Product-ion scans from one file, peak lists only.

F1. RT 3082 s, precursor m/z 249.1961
249.1966: 1.00
232.1667: 0.21
190.1626: 0.22
166.1217: 0.31
150.1276: 0.18
148.0760: 0.21
136.1116: 0.23
135.1038: 0.27
129.0703: 0.20
114.0919: 0.18
